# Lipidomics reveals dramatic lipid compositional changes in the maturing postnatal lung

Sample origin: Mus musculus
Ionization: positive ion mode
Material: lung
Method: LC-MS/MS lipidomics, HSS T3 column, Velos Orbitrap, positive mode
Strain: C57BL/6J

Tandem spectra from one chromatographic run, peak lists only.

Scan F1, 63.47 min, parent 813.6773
# over 40%
184.0094
# 10 to 40%
185.0007 652.6562 796.6898
# up to 10%
673.5928

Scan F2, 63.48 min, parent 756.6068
# over 40%
411.2883
# 10 to 40%
539.3918 567.4146 739.5336
# up to 10%
293.1647 311.1788 411.8993 697.4531

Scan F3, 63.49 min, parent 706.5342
# over 40%
184.0163 519.4779 689.5516
# 10 to 40%
383.2740 409.3972 411.3199 433.3941 489.4842 601.5226 671.5836

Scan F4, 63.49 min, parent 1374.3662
# over 40%
1339.2397
# 10 to 40%
327.8220 356.1961 430.0943 449.1304 746.4974 990.9226
# up to 10%
669.7090

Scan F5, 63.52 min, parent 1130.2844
# over 40%
341.0036 354.9941 371.0256 429.0043 445.0902
# 10 to 40%
250.8888 266.8781 280.9457 503.0930 519.1396

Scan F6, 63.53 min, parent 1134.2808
# over 40%
343.0596 354.9934 356.0737 357.0568 371.0389 372.0518 373.1108 431.1006 445.1283 447.1812

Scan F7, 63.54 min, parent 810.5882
# over 40%
184.0137 390.2639 669.6655 750.5969 751.5709
# 10 to 40%
392.2607 421.3875 627.6176 629.8085 792.6427

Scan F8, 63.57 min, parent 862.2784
# over 40%
237.0259
# 10 to 40%
311.0539 371.0376 802.6437 803.6512
# up to 10%
206.9904 355.0167 385.1237 445.0827 459.1055

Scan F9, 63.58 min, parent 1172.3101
# over 40%
367.4369 496.8444 499.5164 787.4706 1112.9214
# 10 to 40%
474.3802 550.4362 815.1919 1111.7272 1155.0194

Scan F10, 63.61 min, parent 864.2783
# over 40%
237.0146 805.5811
# 10 to 40%
238.0223 239.0490 681.6470 723.6359 804.5688
# up to 10%
207.0287 311.0411 370.9978

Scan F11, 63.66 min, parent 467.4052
# over 40%
183.1403 211.1463
# 10 to 40%
109.0502 123.0573 137.0668
# up to 10%
111.0809 165.1480 193.0683 212.1743 449.3699

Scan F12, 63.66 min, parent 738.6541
# over 40%
184.1368 378.3229 439.4854 460.4048 538.4283 597.7549 614.7064 720.7206 721.5062
# 10 to 40%
566.4786

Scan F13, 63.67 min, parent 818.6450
# over 40%
183.9863
# 10 to 40%
184.9742 354.9729
# up to 10%
185.9899 280.9766 759.6471

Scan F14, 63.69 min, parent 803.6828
# over 40%
184.0289
# 10 to 40%
185.0005 185.9807 662.6436 785.7010
# up to 10%
661.6077

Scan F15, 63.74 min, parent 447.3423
# over 40%
141.0297 289.0251
# 10 to 40%
99.0544 307.1309
# up to 10%
148.9008 431.0609

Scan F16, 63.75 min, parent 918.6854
# over 40%
733.6774
# 10 to 40%
604.5248 606.4803 632.5669 836.7241 853.4075 858.7101 859.7383 900.1329 900.9309

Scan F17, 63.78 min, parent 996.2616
# over 40%
237.0165
# 10 to 40%
311.0887 355.0273 371.0854 429.1228
# up to 10%
206.9466 340.9515 445.0614 459.0318 503.1409

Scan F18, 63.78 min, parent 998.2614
# over 40%
237.0776
# 10 to 40%
238.0784 239.0740
# up to 10%
223.0626 311.0954 590.4993

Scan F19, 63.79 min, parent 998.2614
# over 40%
237.0074
# 10 to 40%
238.0337 239.0136 311.1172 429.1641
# up to 10%
312.1317 313.0930 371.0323 431.1523 609.2456

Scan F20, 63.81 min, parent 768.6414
# over 40%
627.5074 751.5995
# 10 to 40%
733.5907
# up to 10%
183.9703 387.2924 421.2968 467.3769 495.3827 628.1960 709.5206

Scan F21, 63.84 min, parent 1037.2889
# over 40%
410.2949 411.2140 414.3389 975.7312 1018.9041 1019.8590
# 10 to 40%
415.3771 637.8237 653.6779 920.8237

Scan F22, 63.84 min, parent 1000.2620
# over 40%
237.0778 238.0788 239.0738
# up to 10%
149.8218 161.8653 184.0707 223.0621 252.2375 270.7017 716.6644

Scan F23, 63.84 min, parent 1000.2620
# over 40%
237.0257 237.9882 238.9922
# up to 10%
311.0652 312.2070 356.9954 373.1527 431.1578 459.2139 505.2896

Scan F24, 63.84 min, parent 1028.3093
# over 40%
237.0776
# 10 to 40%
223.0614 238.0784 239.0743
# up to 10%
163.0593 225.0459 311.0969

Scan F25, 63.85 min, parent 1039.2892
# over 40%
314.9550 386.3201 430.3065 653.5306 685.8676 862.7081 992.8239 995.9539 1021.8647 1022.9965

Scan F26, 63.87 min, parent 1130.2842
# over 40%
355.0501 356.0739 371.1464 372.0630 429.2087 430.0474 445.1219
# 10 to 40%
341.0447 373.1053 447.1302

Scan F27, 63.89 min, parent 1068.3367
# over 40%
459.2920 745.0493 757.7362 1050.9230 1051.9600
# 10 to 40%
461.2163 485.2430 505.3611 801.7976 1009.9170

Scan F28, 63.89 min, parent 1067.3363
# over 40%
416.2930 468.3742 759.5969 996.5897 1003.1538 1049.1571 1049.9572
# 10 to 40%
444.1650 620.1786 979.9800

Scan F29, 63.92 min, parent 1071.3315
# over 40%
340.9919 356.0546 371.1457 372.1227 430.1474 446.1942 994.3700 1052.9304 1053.5746
# 10 to 40%
342.0463

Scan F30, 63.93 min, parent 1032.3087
# over 40%
237.0777 238.0780 239.0743
# 10 to 40%
184.0737 240.0751
# up to 10%
118.9972 223.0658 225.0579 241.0701 311.0998

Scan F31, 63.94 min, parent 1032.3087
# over 40%
983.2100
# 10 to 40%
982.3788
# up to 10%
237.0704 238.9613

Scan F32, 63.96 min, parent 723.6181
# over 40%
184.0719
# 10 to 40%
228.0328 235.2090 301.1108 301.2032 428.2967 561.2441 612.6442

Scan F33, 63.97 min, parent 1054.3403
# over 40%
977.2664
# 10 to 40%
339.4173 443.2718 444.3862 626.6045 726.9061 871.8416 875.2079 993.8246 1035.8899

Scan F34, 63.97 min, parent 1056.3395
# over 40%
237.0424 281.0377 429.1946 979.3641 1019.9738 1039.0055
# 10 to 40%
385.0922 447.0585 996.6711 1038.0520

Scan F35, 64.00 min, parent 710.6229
# over 40%
665.4934
# 10 to 40%
395.3814 423.3929 438.4297 454.2862 465.4506 493.4427 664.6638 692.7152 693.6782

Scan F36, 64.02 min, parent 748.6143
# over 40%
184.0260
# 10 to 40%
364.2443 385.2410
# up to 10%
607.7076 730.6073

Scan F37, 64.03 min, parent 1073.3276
# over 40%
343.0044 355.0374 356.0265 357.0704 371.1799 430.1083 445.0228 446.2254 448.3096
# 10 to 40%
341.0224

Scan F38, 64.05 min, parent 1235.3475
# over 40%
430.1321 827.2195 1185.6091 1186.3552 1200.2028
# 10 to 40%
429.2340 618.7474 721.4600 910.1608 925.7136

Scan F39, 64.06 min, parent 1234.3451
# over 40%
1185.1493
# 10 to 40%
429.1558 503.0773 821.5581 826.6830 1199.3564
# up to 10%
355.1851 382.2855 918.8295 920.3330

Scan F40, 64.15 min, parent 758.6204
# over 40%
411.3323 741.6104
# 10 to 40%
184.0442 437.3515 541.4199 569.4772
# up to 10%
313.2091 364.2627 723.6747 742.4302

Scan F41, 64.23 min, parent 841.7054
# over 40%
184.0004
# 10 to 40%
700.6097 823.6545
# up to 10%
184.7772 656.7045

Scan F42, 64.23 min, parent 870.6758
# over 40%
184.0040
# 10 to 40%
184.9933 685.5565
# up to 10%
185.9274 729.7141 811.5609 852.7317

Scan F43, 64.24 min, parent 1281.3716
# over 40%
503.1289 644.3657 868.6456 921.8719 1052.0460 1056.8422 1063.8766 1232.4240 1263.1172 1264.0011

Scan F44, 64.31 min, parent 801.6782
# over 40%
184.0018 661.5654
# 10 to 40%
784.6522
# up to 10%
185.0642 662.2877

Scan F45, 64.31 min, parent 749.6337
# over 40%
183.9878 364.2198 387.2339 626.6589 705.5017
# 10 to 40%
185.0837 361.2629 390.2107 609.5552 732.5090

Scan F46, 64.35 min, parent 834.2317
# over 40%
149.0437 221.0826 285.0078 299.0593 355.0673 356.0677 357.0653
# 10 to 40%
239.0932 281.0491 359.0255

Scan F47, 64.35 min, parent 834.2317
# over 40%
355.0730 356.0664 357.0580
# 10 to 40%
266.9604 281.0352 282.0407 282.9796 431.1051 505.0982
# up to 10%
503.1399

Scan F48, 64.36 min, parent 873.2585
# over 40%
184.0273 813.7181 814.6918 855.7362
# 10 to 40%
599.5922 687.7213 688.8020 689.5687 711.6436 854.8430

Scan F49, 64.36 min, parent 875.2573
# over 40%
733.6365 734.6050 831.5863 832.6266
# up to 10%
184.1004 601.6160 751.6777 816.6417 856.8207 857.7527

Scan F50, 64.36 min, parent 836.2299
# over 40%
149.0437 184.0718 221.0825 239.0931 285.0074 287.0051 299.0597 301.0568 357.0649 652.5961

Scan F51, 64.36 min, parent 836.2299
# over 40%
355.0532 356.0634 357.0521 358.0560 776.5974
# 10 to 40%
281.0012 283.0081 359.0393 505.0999 777.5986

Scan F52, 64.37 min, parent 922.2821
# over 40%
236.9892
# 10 to 40%
311.0489 355.0021
# up to 10%
207.0765 371.0572 385.1188 429.0815 445.0347 533.2489 903.2207

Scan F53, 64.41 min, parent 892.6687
# over 40%
184.0024
# 10 to 40%
707.6355 832.6147 833.6375
# up to 10%
611.5017 637.1661 709.5802 751.7581 849.6034 874.8141

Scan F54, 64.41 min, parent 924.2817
# over 40%
237.0776
# 10 to 40%
238.0782 239.0742
# up to 10%
223.0618 225.0441 311.0959

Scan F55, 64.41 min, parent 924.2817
# over 40%
236.9893
# 10 to 40%
207.0717 238.0819 239.0638 311.0776 355.1545
# up to 10%
281.0196 312.1088 357.0704 445.1326

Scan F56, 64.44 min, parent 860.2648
# over 40%
183.9807 354.9796 513.5568 675.6260 800.4789 801.5076 841.7596 842.8235
# 10 to 40%
514.4615 824.6874

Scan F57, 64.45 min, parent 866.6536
# over 40%
184.0316
# 10 to 40%
725.6812 807.6093
# up to 10%
681.5771 683.6058 806.7473

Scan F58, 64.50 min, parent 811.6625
# over 40%
183.9767
# 10 to 40%
752.5635 793.6892
# up to 10%
184.8712 392.3128 393.2515 670.7079 751.6279 753.5602 794.6838

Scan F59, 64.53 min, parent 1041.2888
# over 40%
414.2109 964.0376 992.3285 1022.9606 1024.0303
# 10 to 40%
458.3620 464.4150 787.0432 815.9670 991.1576

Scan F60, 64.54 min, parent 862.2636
# over 40%
802.6805 803.5890
# 10 to 40%
183.9782 340.9994 355.0909 575.5441 677.6597 679.6556 721.0952 844.1355

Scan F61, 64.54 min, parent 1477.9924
# over 40%
874.5869 875.5120 876.6324
# 10 to 40%
601.3110 850.3425 869.2657 891.5156 900.4794 901.4746 1460.3242

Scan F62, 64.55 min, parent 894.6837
# over 40%
183.9951
# 10 to 40%
709.6897
# up to 10%
185.0697 355.1288 638.4166 753.6788 834.6433 835.7300 876.7969

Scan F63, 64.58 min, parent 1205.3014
# over 40%
341.0703 371.0941 445.0685 925.5000
# 10 to 40%
281.1543 342.0139 356.0767 429.9012 504.1458 1189.3954

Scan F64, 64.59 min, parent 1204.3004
# over 40%
340.9697 355.1176 371.2054 429.1415 445.2310 503.0913 1186.1255
# 10 to 40%
267.1243 414.9954 799.4836

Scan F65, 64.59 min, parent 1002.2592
# over 40%
237.0522 238.0239 239.1112 240.0292
# 10 to 40%
241.0597 312.2071 313.0503 357.0245 372.1314 431.2387

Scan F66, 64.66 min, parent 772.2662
# over 40%
149.0437 184.0718 221.0826 225.0410 239.0931 299.0595
# 10 to 40%
167.0542 281.0491 295.1012 355.0671

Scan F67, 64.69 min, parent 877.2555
# over 40%
735.6459 736.6249
# 10 to 40%
183.9625 621.5402 833.5946 859.7998
# up to 10%
549.4893 818.6833 834.5913 860.7198

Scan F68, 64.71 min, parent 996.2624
# over 40%
236.9947
# 10 to 40%
311.0103 354.9835
# up to 10%
280.9727 371.1551 429.1254 445.0618 459.1611 503.1205 607.1838

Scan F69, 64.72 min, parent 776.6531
# over 40%
183.9989 392.2425 635.5749 652.7141
# 10 to 40%
221.0651 297.0388 371.0843 385.3152 758.5242 759.2224

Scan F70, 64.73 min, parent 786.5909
# over 40%
183.9832
# 10 to 40%
466.3511 467.3915 645.5830 769.6365
# up to 10%
185.0626 464.4005 465.3468 727.6317 768.7336

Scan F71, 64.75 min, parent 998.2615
# over 40%
237.0774
# 10 to 40%
238.0780 239.0750
# up to 10%
206.7819 237.7307 312.0970 437.3488 437.9445 445.7625 995.6089

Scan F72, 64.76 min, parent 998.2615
# over 40%
237.0984
# 10 to 40%
238.1722 239.1196 281.0199 282.2891 373.1251 387.0438 534.1094
# up to 10%
311.1081 503.2603

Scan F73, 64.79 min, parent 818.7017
# over 40%
184.0721
# 10 to 40%
185.0756 186.0762
# up to 10%
124.9990

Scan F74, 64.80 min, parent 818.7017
# over 40%
183.9763
# 10 to 40%
185.0035 185.9989 800.7004
# up to 10%
799.7590

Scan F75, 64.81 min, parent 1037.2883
# over 40%
314.2702 386.2436 1019.9467 1020.8540
# 10 to 40%
402.0343 412.4987 414.2462 599.7889 713.5630 994.0751

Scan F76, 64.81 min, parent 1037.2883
# over 40%
428.3475 712.1869 1020.5330
# 10 to 40%
791.1611 833.8077 891.0532 901.8333 949.8701 977.0835 1018.7966

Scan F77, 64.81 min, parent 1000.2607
# over 40%
237.0774
# 10 to 40%
184.0714 238.0776 239.0743
# up to 10%
213.8524 232.2645 284.3068 554.4634 746.7222 849.6570

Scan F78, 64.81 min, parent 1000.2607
# over 40%
237.0080 238.0793 239.1031
# 10 to 40%
283.1151 311.2023 312.2144 313.1135 505.0787 816.8301 967.0717

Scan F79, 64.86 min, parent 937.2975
# over 40%
237.0187
# 10 to 40%
237.9795 311.1243 371.1360 591.5006
# up to 10%
206.9703 341.0198 355.0336 877.6362 919.7959

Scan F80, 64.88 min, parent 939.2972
# over 40%
237.0776 238.0782
# 10 to 40%
239.0744
# up to 10%
240.0763 311.0955 312.0959

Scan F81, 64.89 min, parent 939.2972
# over 40%
236.9927 237.9858 239.0206
# 10 to 40%
207.1144 311.0668 921.8655
# up to 10%
239.9865 312.1017 373.0647 879.7183

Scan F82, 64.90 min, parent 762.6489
# over 40%
184.0214 745.6392
# 10 to 40%
465.4227 490.4144 491.4642 575.5261
# up to 10%
464.3325 573.5785 574.4919 663.4587

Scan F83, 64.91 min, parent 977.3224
# over 40%
918.5746 958.8323 959.9379
# 10 to 40%
558.5111 639.5520 815.7266 835.5557 940.9115 944.8527 945.7688

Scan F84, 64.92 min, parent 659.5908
# over 40%
641.6724
# 10 to 40%
264.2380 265.2201 292.2280 293.2412 403.3402 629.6923 640.7091
# up to 10%
321.2462 585.6505

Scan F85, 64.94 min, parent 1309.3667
# over 40%
1260.6417 1261.4026
# 10 to 40%
431.1250 577.2961 816.7131 922.7167 1034.8093 1245.0938 1275.1901 1275.8401

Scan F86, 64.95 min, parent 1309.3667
# over 40%
1260.1145
# 10 to 40%
355.1843 430.0553 682.4431 1219.3673 1258.5826 1274.3357
# up to 10%
341.0982 578.0253 1293.3757

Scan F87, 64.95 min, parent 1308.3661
# over 40%
1259.0870
# 10 to 40%
355.0103 429.1194 1273.5997
# up to 10%
267.0070 445.1148 492.4158 1186.5530 1272.2063 1274.3242

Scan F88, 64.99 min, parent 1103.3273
# over 40%
237.0775
# 10 to 40%
238.0780 239.0744
# up to 10%
163.0592 223.0620 311.0963

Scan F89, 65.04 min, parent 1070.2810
# over 40%
237.0091
# 10 to 40%
238.0933 311.0758 341.0393 355.1068 356.0969 430.1328
# up to 10%
281.0943 312.0981 459.1374

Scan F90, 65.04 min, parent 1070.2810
# over 40%
237.0264
# 10 to 40%
311.0178 355.0156 371.0987 429.0760
# up to 10%
280.9831 445.0937 459.1681 607.2202 681.2261

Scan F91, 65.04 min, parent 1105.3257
# over 40%
237.0774 238.0776 239.0737
# 10 to 40%
240.0740
# up to 10%
223.0608 225.0582 284.1068 314.0971 448.8216

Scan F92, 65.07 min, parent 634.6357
# over 40%
264.2667 265.2701
# 10 to 40%
253.2701 266.2734 268.2978 282.2769 283.2805 616.6309
# up to 10%
252.2668 284.2834

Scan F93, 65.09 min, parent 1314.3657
# over 40%
1265.2235
# 10 to 40%
505.3861 1224.0261 1264.1774
# up to 10%
358.0125 429.0911 431.2612 818.8662 992.7385 1279.2996

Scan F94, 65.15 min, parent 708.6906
# over 40%
411.3460 463.3981 467.3388 491.3862 495.4550 519.4297 577.5629 632.5854 650.6401 663.4553

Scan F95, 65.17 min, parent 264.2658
# over 40%
204.1108
# 10 to 40%
82.0663 135.1801 246.0907 247.2393
# up to 10%
81.0874 93.1033 121.1225 149.1278 222.1827

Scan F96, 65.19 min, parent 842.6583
# over 40%
183.9744
# 10 to 40%
701.6787 824.6848
# up to 10%
184.9013 657.6449 680.7695

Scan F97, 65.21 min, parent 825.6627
# over 40%
183.9406 684.5857 766.6796
# 10 to 40%
807.7078
# up to 10%
184.9692 642.6261 765.6777 782.6965 796.1689 808.6605

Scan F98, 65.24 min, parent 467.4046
# over 40%
183.0906 211.1379
# 10 to 40%
109.0619 123.0399 137.1156
# up to 10%
97.0787 111.0371 165.0637 193.1309 449.4528

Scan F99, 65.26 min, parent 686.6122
# over 40%
468.4238 469.4044
# 10 to 40%
439.3708 440.3829 441.3904 467.4698
# up to 10%
496.4410 497.4308 667.6531 668.7135

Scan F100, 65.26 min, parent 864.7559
# over 40%
805.6249
# 10 to 40%
591.5330 681.6117 864.7474
# up to 10%
566.5479 567.5037 577.5144 590.5021 723.7067 806.6110
